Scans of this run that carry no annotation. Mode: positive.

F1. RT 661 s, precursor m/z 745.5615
#Peak m/z	Abund
201.1689	6
207.0990	5
269.1577	6
351.1879	5
402.2513	5
407.3875	6
409.1742	5
409.2221	6
423.3698	8
446.3459	5
453.2541	6
459.2977	6
470.0634	4
491.3196	6
521.3054	7
522.2974	5
522.3260	5
633.4440	45
634.4424	23
635.2612	5
635.4524	5
636.4710	12
676.5532	4
676.6054	4
725.8163	5
730.6415	5
743.5224	6
745.5557	100

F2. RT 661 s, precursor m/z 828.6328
#Peak m/z	Abund
135.9666	18
142.9507	15
194.1275	13
239.0894	12
250.2437	10
267.1404	9
280.2673	8
391.2873	51
392.2822	16
402.1377	8
410.2519	11
451.2229	11
486.0246	9
534.4199	13
575.4117	14
690.5372	8
691.4741	12
720.4965	8
737.2811	16
745.5818	8
759.4305	8
759.4699	15
760.4509	12
761.6147	12
762.5650	10
765.9982	12
800.4811	9
828.6209	100

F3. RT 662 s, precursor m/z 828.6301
#Peak m/z	Abund
149.0389	8
207.0351	9
222.1644	23
273.1290	7
275.1139	8
281.1451	9
309.2297	8
321.2188	7
349.2360	12
378.2680	10
379.2980	7
391.2808	68
392.2947	12
392.3390	9
543.3061	8
547.3502	6
553.0066	15
575.4374	14
577.4505	7
579.3155	8
589.5016	13
604.5563	7
629.6174	6
716.4977	10
760.4970	10
790.9252	6
811.4720	6
828.6381	100

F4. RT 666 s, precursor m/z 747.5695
#Peak m/z	Abund
253.1283	3
318.0666	3
319.2604	5
377.2291	4
377.3203	3
488.6733	6
505.3218	4
506.3124	4
521.3021	5
521.4643	3
523.2956	3
536.9675	3
589.5281	3
609.4715	3
633.4258	11
634.4213	3
634.4692	4
635.4476	20
635.6235	3
636.4551	10
637.4491	3
704.5951	3
711.0450	4
725.1498	3
729.6046	3
744.8685	4
745.5635	37
747.5657	100

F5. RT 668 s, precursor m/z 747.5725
#Peak m/z	Abund
231.0962	3
238.9010	4
312.2841	4
313.2823	3
387.0577	4
409.1831	3
422.0501	3
477.3560	4
505.2964	4
521.3039	3
521.3480	4
523.3049	4
523.3464	4
547.2850	3
633.4293	9
634.4356	3
634.4714	5
635.4515	15
636.4905	4
636.7132	3
638.0169	3
644.4502	4
679.4866	5
681.3088	4
703.2064	3
730.6291	3
745.5507	23
747.5724	100

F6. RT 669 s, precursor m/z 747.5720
#Peak m/z	Abund
117.9597	8
118.9582	8
119.0765	8
124.9443	8
164.0811	9
248.0887	7
250.2549	9
279.9618	7
318.2191	10
319.2308	7
365.2845	9
409.1888	12
409.2435	7
410.1945	8
503.2815	13
521.3015	7
521.3378	18
524.3403	8
620.9700	9
633.4006	13
633.4443	18
634.4319	22
635.4424	25
636.4380	14
681.2968	8
717.5673	10
745.5552	100
747.5789	89

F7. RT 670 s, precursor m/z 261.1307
#Peak m/z	Abund
134.9866	7
161.0863	9
164.1263	25
217.1633	10
230.8571	8
243.8848	5
261.1318	100

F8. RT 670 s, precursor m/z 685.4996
#Peak m/z	Abund
115.9631	14
120.9672	16
166.1647	11
211.0611	21
240.9676	12
261.0811	9
265.0192	9
343.0806	12
346.2306	9
361.0149	12
442.9423	13
470.0308	9
563.5144	12
574.4270	11
584.4944	11
587.4465	9
617.5202	100
618.5212	38
619.3817	15
619.4993	9
619.5355	14
640.4969	10
642.4368	13
644.9733	11
645.2329	9
681.4538	15
683.2112	8
683.9471	15

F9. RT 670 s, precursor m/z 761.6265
#Peak m/z	Abund
142.9447	10
161.0527	10
164.0100	10
177.0548	9
184.0916	20
201.1675	9
269.2220	10
277.1843	9
300.1943	9
321.2155	9
322.2557	10
351.2116	11
352.2556	9
353.0531	8
423.2595	9
471.1725	8
480.2563	14
482.2295	11
647.4330	11
691.6059	13
701.5800	9
707.1791	12
723.0529	9
759.4411	13
759.4824	9
759.5857	20
759.6264	9
761.6260	100

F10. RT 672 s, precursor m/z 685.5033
#Peak m/z	Abund
135.1162	14
158.9725	11
167.9913	18
190.1703	12
241.1937	11
278.1994	11
291.1548	12
312.2688	13
341.1231	13
351.9562	9
369.1925	14
386.9853	10
437.0265	12
528.3383	11
540.9308	13
569.3807	13
583.9579	9
614.3943	7
615.4780	15
617.4139	8
617.5021	100
617.5905	14
618.4978	63
619.5141	22
682.5322	11
683.2458	7
683.4178	22
683.5574	16

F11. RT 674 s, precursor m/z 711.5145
#Peak m/z	Abund
129.9856	12
205.0453	14
231.0258	5
245.2319	10
258.1245	17
275.2879	11
322.0493	5
495.2741	13
505.2864	5
549.9668	7
573.4795	14
601.0828	5
608.3859	7
613.4584	6
624.9709	8
632.0120	12
643.5215	100
644.5132	44
645.5564	6
661.3577	7
671.0157	8
674.9736	9
688.9901	10
689.4727	6
707.6198	5
709.1363	6
709.6664	5
709.7679	9

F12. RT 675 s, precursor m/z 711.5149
#Peak m/z	Abund
115.0941	12
168.1125	16
197.1354	12
217.1033	9
246.1050	11
282.1500	14
311.2979	10
329.2476	12
343.2243	10
345.1578	13
365.2462	22
390.9843	14
439.1842	13
439.2043	14
444.3271	11
451.1757	15
497.0052	10
538.9234	11
552.2968	9
599.5115	10
611.4679	10
612.5523	15
643.5229	100
644.5289	36
644.9910	14
646.5209	13
663.4831	9
666.4623	9

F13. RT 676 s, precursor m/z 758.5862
#Peak m/z	Abund
101.0732	12
117.9617	11
121.1072	17
133.1035	13
164.0061	12
184.0603	11
211.1328	17
305.1596	11
337.2864	15
394.2955	14
405.3510	18
415.2165	13
461.1700	10
513.3524	14
576.4777	14
576.5154	17
591.4365	17
670.6340	10
690.5889	100
691.5167	15
691.5854	78
709.8895	12
712.5737	11
713.4739	10
728.5873	18
755.4612	10
756.5049	10
756.5273	12

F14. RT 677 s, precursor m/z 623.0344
#Peak m/z	Abund
104.0372	13
107.0202	14
142.9419	12
181.9506	12
220.1699	14
232.9268	13
269.9314	24
282.2823	13
289.9382	26
291.9345	26
307.9712	12
349.9995	13
372.9613	12
373.9716	15
383.3077	13
393.9749	71
413.9825	28
415.9785	17
455.9915	38
475.9951	20
478.0000	25
539.9479	29
540.0044	100
541.0249	14
542.0516	14
554.4623	15
557.9767	16
623.0402	84

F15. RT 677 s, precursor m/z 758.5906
#Peak m/z	Abund
186.9767	17
225.1116	11
250.8684	9
289.0552	10
343.2307	11
365.1734	11
371.2869	11
380.9979	12
432.1354	10
502.3528	15
506.1472	11
615.4786	10
621.4929	12
639.5174	9
669.5786	10
671.5391	9
675.0381	9
690.5996	100
691.5900	22
691.6357	42
692.6038	24
692.6499	10
699.5483	13
738.4728	10
756.4902	18
756.9704	12
757.0294	13
758.5855	15

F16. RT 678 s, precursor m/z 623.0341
#Peak m/z	Abund
97.0608	18
208.0822	16
252.9183	16
254.9475	14
266.9933	20
269.9418	25
333.9753	21
351.9377	15
354.0304	15
370.9870	14
394.9665	16
395.9756	15
405.9926	16
415.9807	38
416.9637	22
455.9833	30
457.9847	21
475.9850	39
477.0259	14
477.9908	70
478.0933	14
539.8877	16
540.0061	100
553.2514	16
553.7366	15
557.9203	21
558.0112	17
558.0395	16

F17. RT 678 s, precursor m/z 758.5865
#Peak m/z	Abund
151.1645	14
184.0729	23
184.9516	7
202.0635	9
231.2124	9
261.1873	6
293.2142	7
299.2094	8
346.2236	10
419.3872	8
439.2045	6
457.2561	9
477.2946	7
567.4059	6
575.4150	7
621.4552	11
685.5800	10
690.5998	100
691.5638	13
691.6312	27
692.5499	7
692.6066	7
692.6507	17
712.6212	9
715.4423	8
756.4837	7
756.5212	6
756.9481	7

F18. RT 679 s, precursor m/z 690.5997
#Peak m/z	Abund
198.0478	73
404.3345	77
423.3869	76
425.1218	87
498.5031	42
528.9442	37
536.0412	60
553.2662	85
576.4966	69
603.4449	81
607.0656	63
620.4011	100
622.0134	49
623.3728	51
626.3789	77
643.4512	76
647.9944	73
688.4940	44
688.6718	48

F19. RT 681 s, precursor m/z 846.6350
#Peak m/z	Abund
106.9652	13
251.0246	11
255.1089	10
262.2585	9
295.9867	9
323.0280	11
397.2986	11
407.0314	12
504.2556	12
560.3920	12
561.3556	9
562.4308	10
617.3000	9
662.4708	9
662.9703	15
734.5165	11
738.6564	12
739.4429	14
762.9601	11
765.0682	10
783.0234	9
812.5228	10
827.0377	12
829.5180	13
842.4655	11
843.5486	14
844.7379	11
846.6473	100

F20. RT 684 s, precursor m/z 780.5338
#Peak m/z	Abund
123.1236	12
161.1299	11
181.1249	9
184.0745	100
184.9610	9
203.1873	13
285.6927	11
302.0695	8
318.9819	10
341.2970	13
370.1471	13
382.1544	8
444.2174	7
467.2419	8
491.5711	9
494.1485	11
508.2976	7
590.2694	8
604.4343	7
614.4565	12
643.5262	10
644.5395	24
660.5699	8
666.1553	7
695.4681	8
711.3824	8
774.2739	7
778.5894	8

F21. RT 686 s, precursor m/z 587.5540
#Peak m/z	Abund
125.9927	10
190.9791	11
202.1181	9
311.1765	6
318.9904	10
330.9978	10
360.9663	9
415.1985	10
429.2637	10
527.5204	4
563.2042	7
584.5015	7
587.5513	100

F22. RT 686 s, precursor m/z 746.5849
#Peak m/z	Abund
125.0907	8
210.0509	9
213.1684	8
225.0848	16
255.0675	10
347.3421	8
351.2100	9
400.1298	13
426.3218	7
550.3315	8
565.6406	6
595.3261	7
625.4850	7
661.6029	7
677.5771	8
678.5930	100
679.3553	7
679.4437	9
679.5365	12
679.6051	57
680.5978	16
701.5844	18
729.1693	12
743.4566	7
743.4963	10
744.5079	19
744.8418	21
746.5934	7

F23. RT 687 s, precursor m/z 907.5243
#Peak m/z	Abund
410.2494	4
474.3673	5
553.1238	4
553.2233	100
553.4420	4
554.1522	5
554.2238	39
555.2234	10
556.2470	3
570.2233	4
594.0496	4
597.2277	5
598.2178	8
599.2119	5
628.2357	8
629.2360	35
630.2469	10
631.2463	17
679.6030	6
754.9768	3
804.4541	4
810.4349	4
816.0918	4
838.8639	6
875.4828	6
903.1298	8
904.5913	5
907.5214	26

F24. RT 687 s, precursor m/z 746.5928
#Peak m/z	Abund
145.1019	8
159.0149	7
277.2101	6
321.2385	6
348.2395	11
351.2433	14
456.3465	6
463.0536	7
464.9566	8
493.3897	10
526.9515	6
544.4186	6
678.5998	100
678.6634	18
679.6052	60
680.5837	13
681.1915	6
681.5306	11
684.1467	6
700.5816	8
702.4859	10
704.2842	7
742.9981	11
743.4086	8
743.5379	9
744.5178	29
744.5901	8
744.8399	9

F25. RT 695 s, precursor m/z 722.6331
#Peak m/z	Abund
115.9639	7
120.9686	8
142.0807	9
189.1730	8
326.9521	4
339.9423	6
386.9178	6
406.9341	6
413.2598	3
415.1958	6
444.2196	5
536.9746	7
582.3741	6
591.4717	4
599.5275	5
618.5321	4
625.5029	4
654.3937	6
655.2962	4
658.6198	3
685.4310	3
715.5538	4
719.5387	8
722.6289	100

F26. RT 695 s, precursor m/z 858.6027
#Peak m/z	Abund
217.1764	11
263.2469	12
280.8946	8
420.2763	38
421.2760	10
478.9954	10
497.0542	12
519.2003	8
575.5071	16
689.0292	6
705.4349	12
721.6284	6
722.6194	100
722.7377	14
723.4538	8
723.6275	74
724.6299	13
740.4603	11
775.6298	9
803.2578	9
811.4922	7
813.4125	8
818.9658	8
854.6135	6
855.6661	7
856.2117	10
856.6567	8
858.5964	14

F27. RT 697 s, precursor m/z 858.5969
#Peak m/z	Abund
209.0757	6
256.0487	5
283.0133	12
285.0192	8
285.0670	5
377.2190	6
415.2476	6
420.2182	6
420.2603	11
459.9256	8
483.4055	7
491.3646	4
575.5096	6
599.5093	6
719.5668	5
721.2197	6
721.4591	4
722.5170	5
722.6259	100
722.7150	5
722.7628	4
723.4074	7
723.6221	35
724.6089	15
724.8221	6
786.4626	6
801.5839	7
854.6501	4

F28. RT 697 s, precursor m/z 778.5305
#Peak m/z	Abund
109.1049	11
135.1089	12
148.1180	11
184.0735	100
185.0821	14
207.0152	11
244.0195	18
247.0014	15
325.1852	14
367.2390	13
369.1738	16
370.1294	12
370.1723	14
424.2139	16
426.2284	11
436.1998	11
438.2484	14
439.2400	16
449.9620	11
504.2850	14
504.3253	12
506.2908	12
602.3513	11
642.4271	19
722.6183	11
775.5831	11
775.6115	12
776.6413	11

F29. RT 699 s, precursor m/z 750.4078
#Peak m/z	Abund
153.1644	16
259.2471	7
330.9883	9
353.2230	11
355.1368	6
380.9995	8
462.2008	7
571.2170	4
593.1761	12
616.4811	9
636.4385	8
653.3136	7
678.5607	7
681.2779	14
689.5742	6
703.4111	4
706.9245	7
709.3588	100
709.9707	4
710.3742	50
711.3707	86
712.3152	4
712.3823	30
719.4540	11
746.5415	4
747.5843	11
747.6496	17
748.6168	14

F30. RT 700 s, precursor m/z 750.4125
#Peak m/z	Abund
115.9646	6
144.1090	6
171.0458	4
213.0146	4
245.9432	5
252.0412	4
267.0682	4
288.1146	4
354.2371	4
408.2962	5
461.2047	4
470.9198	6
493.3530	5
590.5189	4
631.4501	4
684.5970	5
693.3719	6
709.2926	6
709.3763	100
709.5238	4
710.3696	37
710.4581	5
711.3775	47
712.3884	15
725.1662	5
746.6100	8
747.6201	5
748.5692	8

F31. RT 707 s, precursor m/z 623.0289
#Peak m/z	Abund
125.9925	18
167.0387	17
191.9587	20
224.9849	17
248.9066	18
270.9427	19
289.9358	21
291.9332	32
331.9435	21
351.9669	18
352.9435	30
375.9438	16
389.1037	18
393.9574	20
393.9976	20
413.9436	16
413.9792	17
414.0151	18
415.9478	27
455.9430	16
456.0067	18
457.9956	17
475.9891	56
478.0183	53
540.0098	93
558.0160	79
582.9681	21
623.0366	100

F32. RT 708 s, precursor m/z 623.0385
#Peak m/z	Abund
133.0985	14
205.9593	14
243.9411	14
250.9922	16
267.9387	13
290.0047	14
316.9365	13
333.9430	15
349.9605	12
351.9513	20
393.9840	42
395.1909	26
416.9594	16
456.0073	15
476.0029	20
477.9958	41
483.9373	20
490.9631	16
496.0162	13
540.0019	100
541.0170	14
557.9540	11
557.9887	19
559.9679	15
619.5998	12
621.3759	20
621.4907	17
623.0322	82

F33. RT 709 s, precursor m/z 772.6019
#Peak m/z	Abund
148.0688	4
175.1453	5
238.9308	7
259.1932	4
260.9873	4
316.1632	4
321.2931	4
342.2347	3
360.2519	6
373.3226	5
400.2440	3
468.9677	5
477.9868	3
478.3608	4
485.3606	4
597.4763	4
599.5195	4
634.6149	4
704.5191	4
704.6158	100
705.5280	4
705.6218	33
706.6279	12
707.6085	4
707.6453	4
726.6072	4
769.6362	4
770.4681	3

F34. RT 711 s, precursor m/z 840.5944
#Peak m/z	Abund
140.9727	9
162.9980	11
193.0300	9
219.0245	10
360.2539	7
362.7441	4
527.0110	6
537.0816	9
574.4609	7
578.6705	11
589.3817	7
599.4839	7
657.9345	5
691.7677	4
701.4291	10
702.9926	4
704.6242	100
705.5704	7
705.6440	36
705.7661	3
706.6078	30
706.6605	17
707.5944	10
707.6579	8
726.5829	6
769.3026	8
776.9651	5
779.0126	5

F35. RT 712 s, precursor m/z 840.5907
#Peak m/z	Abund
195.0759	5
211.0927	6
219.0449	4
244.0105	8
252.0099	7
262.0660	6
277.0591	4
357.3086	5
480.2471	5
512.3372	5
583.2512	6
621.0264	7
680.5361	4
701.5645	6
704.6124	100
705.6177	58
706.6307	12
707.6296	5
718.0085	7
741.9266	4
745.0574	4
776.7470	5
798.9414	6
803.6486	5
808.0223	4
836.7375	6
837.2919	4
838.5170	5

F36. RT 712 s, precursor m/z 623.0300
#Peak m/z	Abund
125.1263	9
133.9763	8
167.9385	9
310.9908	8
327.0395	9
327.9582	12
328.9783	10
331.9583	11
332.0347	9
333.9531	11
351.9496	11
353.9622	11
373.9755	10
393.9391	8
393.9853	14
395.9657	22
411.9870	10
413.9807	13
415.9855	10
457.9915	19
475.9922	12
476.9958	14
477.9932	13
539.9724	11
540.0119	74
540.9975	13
558.0035	17
623.0275	100

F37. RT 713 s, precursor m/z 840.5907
#Peak m/z	Abund
181.1392	13
199.0274	12
347.0161	7
375.9170	8
377.2718	7
407.3271	9
433.1666	11
482.2172	5
498.9626	7
561.3836	5
608.2045	6
685.7914	7
703.4316	4
704.6095	100
705.1452	5
705.5959	43
705.6382	48
706.6361	20
708.2482	6
739.9822	8
759.9661	17
772.6320	11
778.5948	6
783.1980	9
802.4258	7
838.0383	13
838.4736	7
838.6113	5

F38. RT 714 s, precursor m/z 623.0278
#Peak m/z	Abund
203.9701	14
208.9697	18
232.9200	16
269.9354	17
287.9248	15
289.9505	15
292.9217	17
329.9571	18
350.0607	16
351.9640	17
352.9387	29
371.9612	14
372.9418	17
393.9626	48
414.9533	18
415.9282	15
415.9913	16
455.9917	26
475.9689	23
477.9793	32
540.0133	73
540.9942	32
557.9532	18
558.0253	39
558.9775	17
620.7457	14
621.3439	22
623.0322	100

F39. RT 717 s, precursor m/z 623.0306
#Peak m/z	Abund
204.9919	14
217.0824	13
226.8720	17
228.9693	13
229.9192	13
268.9803	15
311.9139	21
331.9672	25
333.9389	30
353.9615	26
379.2678	17
393.9663	45
398.9461	12
411.9857	16
413.9805	17
415.9835	17
433.9744	13
455.9853	17
457.9792	19
475.9770	25
477.9777	61
495.9883	18
523.4756	16
540.0031	100
557.3209	14
558.0357	25
621.3755	16
623.0272	95

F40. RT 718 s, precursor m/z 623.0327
#Peak m/z	Abund
149.0977	15
168.0053	17
259.1738	14
261.1120	21
274.9285	14
286.9858	14
289.9539	14
302.9644	15
324.2833	17
329.9401	16
333.9402	32
351.9623	15
392.0052	16
393.9662	15
395.9962	14
413.9836	28
456.0128	14
457.9991	14
475.9984	54
477.9890	20
478.0211	26
478.9934	22
499.0016	14
540.0003	100
541.0009	45
558.0264	42
561.9853	14
623.0368	81

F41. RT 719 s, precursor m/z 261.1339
#Peak m/z	Abund
145.0687	9
147.0164	9
152.8922	6
186.1048	5
204.1210	12
218.0452	5
259.1749	9
261.1299	100

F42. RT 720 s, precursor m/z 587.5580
#Peak m/z	Abund
158.9670	18
182.9596	7
312.0673	8
329.9549	6
503.2821	11
505.0443	13
508.7522	7
521.2372	14
543.4097	8
582.0920	5
584.2921	10
585.4753	8
587.5505	100

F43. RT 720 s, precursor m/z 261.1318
#Peak m/z	Abund
139.1057	10
149.0780	5
184.0967	5
193.0983	10
203.1258	13
261.1331	100

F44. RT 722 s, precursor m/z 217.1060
#Peak m/z	Abund
135.0753	9
177.1194	11
177.1467	5
200.1328	8
217.1044	100

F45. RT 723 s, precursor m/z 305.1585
#Peak m/z	Abund
122.0782	8
188.0383	6
212.2065	5
237.8867	10
251.1314	9
303.1307	5
305.1552	100

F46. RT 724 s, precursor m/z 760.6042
#Peak m/z	Abund
97.1068	18
164.0045	22
172.0607	13
184.0837	10
195.0030	10
224.9884	12
252.9793	12
261.1405	17
301.2085	24
346.2178	13
351.2515	10
422.9568	10
441.2370	10
441.3654	10
532.0699	9
548.9996	11
586.3824	10
599.4869	12
621.4751	10
643.5359	12
692.6071	100
693.6174	75
693.6742	9
694.6686	12
714.5977	16
719.5992	11
727.9739	11
756.9985	12

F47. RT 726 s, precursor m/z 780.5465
#Peak m/z	Abund
146.9879	6
166.9837	10
175.1152	8
176.9908	6
184.0724	100
185.0813	6
185.9867	6
201.1264	8
297.0574	9
332.9938	7
345.1215	8
356.1590	6
356.9483	6
394.1586	6
430.0952	7
518.3077	8
583.2744	7
615.3981	11
615.5502	6
622.0146	8
633.2327	8
721.4797	7
737.4313	7
745.1411	10
759.4374	10
760.4391	7
768.1986	7
780.5475	15

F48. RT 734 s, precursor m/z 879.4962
#Peak m/z	Abund
199.1435	3
200.9515	5
218.9269	3
226.9481	6
283.0199	33
284.0218	11
285.0220	3
286.0587	3
286.9438	3
286.9917	100
287.9978	8
289.0011	4
305.0059	9
336.9275	3
345.0273	3
372.9823	3
461.1971	3
467.2745	3
593.5537	3
599.4860	3
616.5432	5
623.2657	5
677.0641	3
718.4714	4
808.5911	4
876.5663	5
877.4724	4
879.4928	64

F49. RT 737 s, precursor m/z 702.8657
#Peak m/z	Abund
95.0820	15
111.1191	20
165.1233	12
179.1444	16
181.9568	20
184.0750	17
184.1164	14
226.9516	51
275.1727	13
283.2928	12
301.1736	12
309.2825	16
336.8164	15
338.2792	14
344.8618	18
344.9407	19
362.9253	27
416.7124	16
550.1380	14
559.8480	15
561.4838	100
562.4350	13
562.4891	38
565.5027	18
566.9498	15
575.4971	21
614.9380	15
617.0328	14

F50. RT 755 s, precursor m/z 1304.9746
#Peak m/z	Abund
230.8896	12
246.8627	17
266.9132	10
305.9009	11
360.8309	7
394.8337	7
570.7219	7
622.0580	20
683.8658	8
683.9520	28
684.0179	10
685.9485	13
691.9301	7
701.9606	100
702.0688	13
702.9622	25
703.0129	10
703.9589	63
704.9683	15
705.9711	13
711.9554	54
713.9034	8
713.9548	43
854.0040	8
860.5104	7
887.8906	9
1023.8141	7
1304.9640	30

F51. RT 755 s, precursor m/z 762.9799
#Peak m/z	Abund
188.0006	7
197.1303	7
270.9239	10
318.7929	7
339.2219	8
392.8050	8
393.9756	9
455.9816	14
475.9927	13
519.9940	7
528.0289	8
540.0109	22
602.0251	40
610.0956	12
675.9605	11
677.9719	89
678.3022	7
678.9720	14
692.1297	7
694.9592	8
695.9746	53
696.9800	7
706.9867	8
721.9709	100
722.9537	19
737.9608	7
739.9574	36
742.6313	7

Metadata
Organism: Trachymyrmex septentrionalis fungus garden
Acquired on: maXis
Run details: extract: dichloromethane-methanol 2:1; latitude and longitude as deposited: 34.68 N, 78.60 W; method: reverse phase C18, ESI positive, maXis Q-TOF; material: fungus garden
Data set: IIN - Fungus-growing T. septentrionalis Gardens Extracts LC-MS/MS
